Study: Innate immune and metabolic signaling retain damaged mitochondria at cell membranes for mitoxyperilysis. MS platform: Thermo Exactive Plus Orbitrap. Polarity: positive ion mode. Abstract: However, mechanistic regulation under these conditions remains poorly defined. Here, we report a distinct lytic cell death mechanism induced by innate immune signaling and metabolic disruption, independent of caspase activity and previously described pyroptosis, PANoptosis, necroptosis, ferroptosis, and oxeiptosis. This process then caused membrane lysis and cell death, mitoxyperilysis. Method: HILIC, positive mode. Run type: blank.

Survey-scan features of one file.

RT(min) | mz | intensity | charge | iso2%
11.76 | 98.5120 | 9.8e5 | - | -
11.76 | 172.9563 | 5.8e5 | - | -
11.76 | 197.0006 | 5.7e5 | - | -
11.76 | 205.1545 | 5.2e5 | - | -
11.76 | 110.0200 | 5.1e5 | - | -
11.76 | 155.1542 | 3.3e5 | - | -
11.76 | 173.9847 | 3.1e5 | - | -
11.76 | 131.9298 | 2.7e5 | - | -
11.76 | 242.1746 | 2.1e5 | 3 | -
11.76 | 212.1643 | 1.3e5 | - | -
11.76 | 185.1477 | 1.1e5 | - | -
11.76 | 229.1543 | 8.9e4 | - | -
11.80 | 190.1589 | 3.9e5 | - | -
11.80 | 362.7580 | 3.6e5 | 2 | -
11.80 | 254.2221 | 9.7e4 | - | -
11.84 | 504.3474 | 2.2e5 | 2 | -
11.84 | 182.0731 | 2.1e5 | - | -
11.84 | 258.1694 | 1.3e5 | - | -
11.84 | 214.1799 | 1.2e5 | - | -
11.89 | 243.1738 | 5.5e5 | - | -
11.89 | 257.1894 | 4.5e5 | 1 | -
11.89 | 229.1583 | 3.6e5 | - | -
11.89 | 139.0025 | 2.9e5 | - | -
11.89 | 271.2050 | 2.3e5 | - | -
11.89 | 336.5670 | 2.2e5 | 3 | -
11.89 | 273.2206 | 1.3e5 | - | -
11.89 | 174.1276 | 1.2e5 | - | -
11.89 | 252.6773 | 1.0e5 | - | -
11.93 | 184.1443 | 1.2e6 | - | -
11.93 | 170.0963 | 8.6e5 | 1 | -
11.93 | 106.0862 | 5.1e5 | - | -
11.93 | 184.1695 | 2.7e5 | - | -
11.93 | 160.1697 | 2.6e5 | - | -
11.93 | 257.2218 | 1.9e5 | - | -
11.93 | 128.1069 | 1.8e5 | - | -
11.93 | 88.0215 | 1.2e5 | - | -
11.97 | 163.0776 | 1.5e5 | - | -
11.97 | 156.1384 | 1.5e5 | - | -
11.97 | 186.1487 | 1.1e5 | - | -
11.97 | 292.1667 | 9.9e4 | - | -
12.01 | 148.1120 | 1.7e5 | - | -
12.01 | 253.1906 | 1.7e5 | - | -
12.01 | 227.1427 | 8.2e4 | - | -
12.05 | 208.1694 | 4.6e5 | 1 | -
12.05 | 123.0799 | 2.3e5 | - | -
12.05 | 196.1695 | 1.1e5 | - | -
12.05 | 185.1647 | 1.1e5 | - | -
12.05 | 241.1946 | 8.7e4 | - | -
12.09 | 161.1172 | 7.6e5 | - | -
12.09 | 200.1644 | 4.2e5 | - | -
12.09 | 371.3146 | 3.3e5 | - | -
12.09 | 267.1019 | 2.6e5 | - | -
12.09 | 243.0987 | 1.1e5 | - | -
12.09 | 167.0912 | 1.1e5 | - | -
12.13 | 243.2062 | 3.3e5 | - | -
12.13 | 285.2166 | 3.0e5 | - | -
12.13 | 226.1910 | 2.3e5 | - | -
12.13 | 200.1280 | 2.0e5 | - | -
12.13 | 183.1491 | 1.6e5 | - | -
12.13 | 123.0803 | 1.2e5 | - | -
12.13 | 114.0661 | 8.7e4 | - | -
12.17 | 142.1590 | 1.6e6 | 1 | -
12.17 | 140.1433 | 9.4e5 | - | -
12.21 | 213.1595 | 2.2e5 | - | -
12.21 | 242.1746 | 1.9e5 | - | -
12.21 | 201.1596 | 1.0e5 | - | -
12.25 | 111.0916 | 4.7e5 | - | -
12.25 | 202.1800 | 3.5e5 | - | -
12.25 | 362.7579 | 3.2e5 | 2 | -
12.25 | 171.1320 | 2.7e5 | - | -
12.25 | 80.0494 | 2.3e5 | - | -
12.25 | 235.1801 | 1.4e5 | - | -
12.29 | 167.1541 | 6.3e5 | 1 | -
12.33 | 146.1175 | 6.0e5 | - | -
12.33 | 116.1433 | 3.6e5 | - | -
12.33 | 241.2269 | 1.5e5 | - | -
12.33 | 187.1803 | 1.3e5 | - | -
12.33 | 86.0963 | 9.4e4 | - | -
12.33 | 163.1540 | 7.8e4 | - | -
12.37 | 239.1749 | 7.8e5 | - | -
12.37 | 178.1225 | 1.8e5 | - | -
12.37 | 302.1954 | 1.4e5 | - | -
12.42 | 172.1330 | 5.3e5 | - | -
12.42 | 283.2373 | 1.5e5 | - | -
12.46 | 115.1229 | 4.9e5 | - | -
12.46 | 169.1333 | 9.0e4 | - | -
12.46 | 156.1130 | 7.9e4 | - | -
12.50 | 419.3146 | 1.6e6 | - | -
12.50 | 174.1487 | 3.4e5 | - | -
12.50 | 138.1277 | 3.2e5 | - | -
12.50 | 136.1121 | 2.8e5 | - | -
12.50 | 271.1771 | 1.3e5 | - | -
12.54 | 267.2061 | 4.4e5 | - | -
12.54 | 221.1694 | 2.3e5 | - | -
12.54 | 163.1876 | 1.5e5 | - | -
12.54 | 441.3315 | 1.3e5 | - | -
12.58 | 196.1807 | 4.0e5 | - | -
12.62 | 259.2050 | 2.3e5 | 1 | -
12.62 | 227.2114 | 1.5e5 | - | -
12.62 | 101.1072 | 9.5e4 | - | -
12.66 | 190.1436 | 9.8e4 | - | -
12.70 | 139.0501 | 1.2e6 | 1 | -
12.70 | 253.2268 | 6.2e5 | - | -
12.74 | 88.1120 | 9.3e5 | - | -
12.74 | 153.1385 | 3.2e5 | - | -
12.74 | 269.2217 | 2.2e5 | - | -
12.74 | 171.0899 | 1.5e5 | - | -
12.74 | 112.0504 | 1.1e5 | - | -
12.74 | 162.1206 | 9.8e4 | - | -
12.74 | 225.1593 | 7.9e4 | - | -
12.78 | 230.1745 | 1.1e6 | - | -
12.78 | 270.2295 | 8.3e5 | 1 | -
12.78 | 172.1461 | 7.2e5 | - | -
12.78 | 265.1782 | 7.0e5 | - | -
12.78 | 136.1120 | 3.8e5 | - | -
12.78 | 122.0963 | 2.3e5 | - | -
12.78 | 267.1753 | 2.0e5 | - | -
12.78 | 215.1427 | 1.6e5 | - | -
12.82 | 132.1018 | 3.5e5 | - | -
12.82 | 155.1541 | 2.2e5 | - | -
12.82 | 163.1547 | 7.8e4 | - | -
12.86 | 157.1335 | 7.6e5 | - | -
12.86 | 172.1566 | 6.1e5 | - | -
12.86 | 173.1647 | 2.7e5 | - | -
12.86 | 186.1851 | 1.0e5 | - | -
12.86 | 243.1699 | 8.5e4 | - | -
12.86 | 265.1952 | 8.4e4 | - | -
12.90 | 183.1491 | 3.5e5 | - | -
12.90 | 127.0726 | 1.6e5 | - | -
12.94 | 144.1212 | 1.7e5 | - | -
12.94 | 200.1280 | 1.3e5 | - | -
12.98 | 246.2058 | 1.7e6 | 1 | -
12.98 | 300.2770 | 9.9e5 | 2 | -
12.98 | 213.1959 | 7.3e5 | - | -
12.98 | 132.1383 | 1.9e5 | - | -
12.98 | 204.1592 | 1.4e5 | - | -
12.98 | 599.5474 | 1.3e5 | - | -
12.98 | 372.3178 | 9.3e4 | - | -
12.98 | 113.1072 | 8.3e4 | - | -
13.03 | 239.2113 | 7.3e5 | - | -
13.03 | 163.0782 | 1.5e5 | - | -
13.03 | 227.1790 | 1.2e5 | - | -
13.03 | 255.2061 | 1.1e5 | - | -
13.07 | 271.2374 | 6.5e5 | 1 | -
13.07 | 88.1120 | 5.6e5 | - | -
13.07 | 129.1022 | 4.7e5 | - | -
13.11 | 187.1440 | 1.3e6 | 1 | -
13.11 | 199.1803 | 1.2e6 | - | -
13.11 | 221.1694 | 4.7e5 | 2 | -
13.11 | 441.3315 | 2.2e5 | - | -
13.15 | 343.2105 | 1.1e6 | - | -
13.15 | 253.1905 | 2.7e5 | - | -
13.15 | 206.1748 | 1.7e5 | - | -
13.19 | 172.1694 | 1.7e5 | - | -
13.19 | 257.2217 | 1.6e5 | - | -
13.19 | 176.1279 | 1.1e5 | - | -
13.23 | 163.1878 | 1.5e5 | - | -
13.27 | 148.0967 | 3.3e5 | - | -
13.27 | 821.0674 | 8.7e4 | - | -
13.31 | 403.2316 | 1.1e6 | 1 | -
13.31 | 554.0556 | 1.8e5 | - | -
13.31 | 361.2211 | 1.5e5 | - | -
13.31 | 175.0898 | 1.5e5 | - | -
13.31 | 196.0997 | 1.2e5 | - | -
13.31 | 605.0613 | 1.1e5 | 1 | -
13.35 | 100.1120 | 1.6e6 | 1 | -
13.35 | 86.0963 | 9.9e5 | - | -
13.35 | 329.1586 | 3.9e5 | 1 | -
13.35 | 712.0644 | 2.9e5 | - | -
13.35 | 72.0807 | 2.6e5 | - | -
13.35 | 90.0606 | 1.3e5 | - | -
13.35 | 555.0542 | 1.2e5 | - | -
13.35 | 819.0705 | 8.4e4 | - | -
13.35 | 656.0674 | 7.8e4 | - | -
13.39 | 215.1750 | 9.8e5 | - | -
13.39 | 255.2060 | 8.1e5 | - | -
13.39 | 184.1695 | 7.6e5 | - | -
13.39 | 102.0912 | 3.5e5 | - | -
13.39 | 71.0370 | 2.0e5 | - | -
13.39 | 203.1771 | 1.9e5 | - | -
13.39 | 178.1436 | 1.8e5 | - | -
13.39 | 285.2417 | 1.7e5 | - | -
13.39 | 85.0646 | 1.7e5 | - | -
13.39 | 124.0402 | 1.1e5 | - | -
13.39 | 126.0912 | 1.1e5 | - | -
13.39 | 73.0340 | 1.0e5 | - | -
13.39 | 90.0913 | 1.0e5 | - | -
13.39 | 126.0372 | 8.6e4 | - | -
13.39 | 107.0869 | 8.3e4 | - | -
13.43 | 183.1491 | 5.9e5 | - | -
13.43 | 138.1276 | 4.0e5 | - | -
13.43 | 228.1701 | 2.5e5 | - | -
13.43 | 73.0760 | 2.2e5 | - | -
13.43 | 88.0504 | 2.2e5 | - | -
13.43 | 718.0549 | 1.0e5 | - | -
13.47 | 123.1167 | 1.5e6 | - | -
13.47 | 186.1619 | 9.1e5 | - | -
13.47 | 168.1381 | 8.0e5 | - | -
13.47 | 499.0562 | 6.2e5 | - | -
13.47 | 112.0755 | 5.0e5 | - | -
